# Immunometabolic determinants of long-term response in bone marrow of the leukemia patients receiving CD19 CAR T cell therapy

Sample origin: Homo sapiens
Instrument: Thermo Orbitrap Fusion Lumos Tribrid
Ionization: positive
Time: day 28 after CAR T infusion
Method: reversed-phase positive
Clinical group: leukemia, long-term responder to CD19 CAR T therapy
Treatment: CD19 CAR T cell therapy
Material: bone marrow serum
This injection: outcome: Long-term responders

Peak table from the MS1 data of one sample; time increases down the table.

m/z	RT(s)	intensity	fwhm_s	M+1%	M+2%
551.2422	599	7.8e5	6	-	-
357.2999	600	2.3e6	2	-	-
275.6255	600	2.2e6	3	-	-
276.1248	600	2.1e6	4	51	-
113.0167	600	2.1e6	28	-	-
558.7314	600	1.6e6	5	55	-
339.2894	600	1.4e6	3	-	-
618.9226	600	1.2e6	8	91	-
828.5799	600	8.4e5	6	123	-
725.0050	600	7.6e5	6	111	-
178.2877	600	3.4e6	4	-	-
112.5195	600	1.2e6	3	-	-
516.3063	600	1.0e6	6	-	-
281.2476	600	9.2e5	3	-	-
397.2925	600	9.0e5	3	-	-
174.1277	600	9.0e5	3	-	-
607.9323	601	1.9e6	7	48	-
702.9917	601	7.5e5	8	-	-
644.4945	602	2.8e6	7	41	-
711.5050	602	6.2e6	7	67	-
981.7119	602	1.2e6	7	-	-
680.9790	602	1.1e6	7	-	-
621.7707	602	1.1e6	9	-	-
622.4401	602	7.3e5	6	-	-
484.2543	603	6.1e6	3	27	-
499.3717	603	5.7e6	7	64	-
790.5881	603	5.3e6	6	43	-
144.9568	603	4.2e6	30	-	-
704.5780	603	4.0e6	90	-	-
395.2064	603	2.9e6	2	-	-
512.2852	603	2.5e6	3	-	-
124.0868	603	1.7e6	4	-	-
490.8584	603	1.7e6	7	63	-
607.0954	603	1.5e6	4	-	-
489.2094	603	1.5e6	3	-	-
596.9095	603	1.2e6	6	-	-
586.4200	603	1.1e6	8	42	-
714.4891	603	9.8e5	8	82	-
699.8191	603	8.1e5	4	95	-
178.2899	603	4.2e6	3	-	-
399.2509	603	4.1e6	3	-	-
592.4196	603	1.4e6	8	-	-
543.7216	603	1.3e6	9	116	-
401.2642	603	1.1e6	7	-	-
529.0461	603	1.1e6	6	86	-
312.6338	603	1.1e6	3	-	-
685.1436	603	8.8e5	10	97	-
671.1372	603	8.2e5	9	-	-
694.4819	603	7.0e5	9	-	-
151.0965	604	2.5e6	3	-	-
980.7086	604	2.0e6	6	-	-
396.3322	604	1.7e6	3	-	-
207.0175	604	1.6e6	97	-	-
194.6033	604	1.5e6	2	-	-
247.2268	604	1.5e6	3	-	-
379.3055	604	1.2e6	2	-	-
454.2930	604	1.2e6	2	-	-
622.1049	604	1.1e6	8	-	-
681.4793	604	6.9e5	14	-	-
689.4920	604	6.3e6	8	88	-
178.2881	604	3.9e6	3	-	-
807.0669	604	1.7e6	9	-	-
585.9188	604	1.6e6	8	-	-
195.1021	604	1.5e6	3	-	-
792.5924	604	1.0e6	11	-	-
501.8495	604	8.3e5	6	-	-
691.9697	604	7.1e5	9	104	-
597.4114	604	6.8e5	7	-	-
116.9619	605	6.2e6	4	-	-
115.9640	605	4.0e6	4	-	-
355.2844	605	2.8e6	3	-	-
101.5087	605	2.6e6	38	-	-
785.0532	605	1.9e6	8	-	-
563.9054	605	1.8e6	7	-	-
607.4293	605	1.3e6	7	-	-
395.2771	605	1.1e6	3	-	-
879.6103	605	7.7e5	3	-	-
655.7933	605	1.2e6	5	-	-
670.4648	605	1.2e6	8	89	-
650.4514	605	9.9e5	9	-	-
763.5411	605	9.8e5	10	55	-
593.0883	605	8.3e5	8	-	-
575.2561	605	7.9e5	3	-	-
667.4791	606	6.1e6	8	76	-
477.3585	606	3.6e6	7	53	-
504.3088	606	3.3e6	3	-	-
380.1679	606	2.0e6	3	-	-
468.8451	606	1.5e6	5	43	-
350.1574	606	1.2e6	3	-	-
362.1575	606	1.1e6	3	-	-
112.5195	606	1.1e6	4	-	-
253.1046	606	7.8e5	3	-	-
578.4131	606	7.7e5	10	-	-
762.5388	607	3.0e6	10	99	-
600.4684	607	1.3e6	6	34	-
574.8965	607	1.0e6	6	-	-
658.9654	607	9.2e5	8	118	-
269.2477	607	9.0e5	5	-	-
742.5378	607	7.4e5	21	-	-
479.8365	607	6.9e5	4	-	-
746.5625	607	4.2e6	6	34	-
936.6821	607	2.4e6	7	54	17
592.7545	607	1.2e6	8	-	-
627.1111	607	1.0e6	11	-	-
379.7428	607	9.5e5	20	59	-
297.2428	607	8.3e5	4	-	-
669.9565	607	7.6e5	7	-	-
857.5983	607	7.4e5	8	95	-
279.2318	608	1.4e6	3	-	-
577.7442	608	1.4e6	11	-	-
551.4088	608	1.3e6	7	-	-
656.1275	608	1.2e6	10	-	-
704.8259	608	1.2e6	6	-	-
564.4066	608	1.1e6	7	-	-
279.1591	608	1.0e6	4	-	-
776.2323	608	1.0e6	19	-	-
777.2339	608	8.7e5	18	-	-
645.9675	608	4.2e6	7	44	-
113.0167	608	2.9e6	13	-	-
300.6338	608	2.3e6	5	-	-
528.3084	608	2.1e6	3	29	-
563.0689	608	1.5e6	7	-	-
658.4508	608	8.3e5	5	-	-
289.1331	608	7.4e5	3	-	-
407.7485	608	7.2e5	26	-	-
301.1332	609	2.7e6	5	39	-
893.6590	609	1.3e6	8	-	-
835.5874	609	1.0e6	7	105	-
719.1655	609	9.3e5	4	-	-
601.2585	609	8.1e5	4	-	-
550.4057	609	5.8e6	8	70	-
740.5259	609	4.4e6	7	66	-
149.0233	609	1.7e6	5	-	-
566.3211	609	1.4e6	3	-	-
158.9860	609	1.2e6	75	-	-
552.8833	609	1.2e6	4	-	-
420.7484	609	1.2e6	11	-	-
641.1174	609	1.1e6	10	97	-
636.9525	609	1.0e6	7	80	-
675.4730	609	8.2e5	8	-	-
1082.7775	609	8.0e5	5	-	-
446.8321	609	7.1e5	6	-	-
645.4658	610	6.1e6	8	30	-
541.8927	610	1.6e6	6	47	-
455.3455	610	1.3e6	6	54	-
578.0787	610	1.2e6	6	-	-
648.4456	610	7.9e5	9	-	-
343.2857	610	7.2e5	46	-	-
623.4526	610	6.7e6	7	63	-
563.4029	610	1.3e6	6	60	-
548.3932	610	1.3e6	7	-	-
261.2425	610	1.1e6	6	-	-
748.5160	610	8.2e5	5	-	-
327.2507	611	4.6e6	5	17	-
115.9640	611	4.3e6	6	-	-
350.3265	611	4.0e6	5	25	-
178.2903	611	2.9e6	3	-	-
892.6560	611	2.7e6	7	-	-
478.3292	611	2.5e6	48	-	-
124.0869	611	1.8e6	8	-	-
719.5148	611	1.3e6	7	56	-
626.7763	611	1.2e6	6	-	-
284.9109	611	1.1e6	75	-	-
530.8701	611	8.0e5	5	-	-
371.2768	611	7.9e5	8	-	-
394.3527	611	7.1e5	10	-	-
101.0099	611	6.9e5	42	-	-
494.2138	611	6.8e5	6	80	-
349.2949	612	2.1e6	5	22	-
366.3213	612	1.8e6	5	-	-
313.2740	612	1.5e6	3	-	-
519.8793	612	1.3e6	7	-	-
814.0740	612	1.1e6	8	51	-
276.1235	612	1.0e6	4	-	-
689.8152	612	7.3e5	10	129	-
718.5126	612	3.8e6	8	83	-
729.5905	612	1.6e6	75	-	-
420.2479	612	1.3e6	15	-	-
276.6225	612	1.2e6	3	-	-
614.9394	612	1.1e6	6	65	-
101.0116	612	1.0e6	15	-	-
511.2114	612	9.2e5	3	-	-
606.4261	612	8.7e5	7	-	-
1038.7502	612	8.5e5	7	69	-
528.3924	613	4.3e6	7	59	-
355.2844	613	3.7e6	2	-	-
395.2769	613	1.9e6	3	-	-
697.5028	613	1.8e6	6	-	-
146.9803	613	1.7e6	30	-	-
702.5349	613	1.5e6	5	-	-
731.5414	613	1.4e6	39	-	-
480.3086	613	1.4e6	3	-	-
690.4830	613	1.2e6	6	-	-
419.7486	613	1.2e6	8	-	-
704.4898	613	1.1e6	12	-	-
597.0917	613	9.8e5	6	-	-
625.9303	613	8.2e5	7	-	-
664.7111	613	7.6e5	7	-	-
429.3729	613	6.8e5	14	-	-
813.5729	613	1.4e6	7	-	-
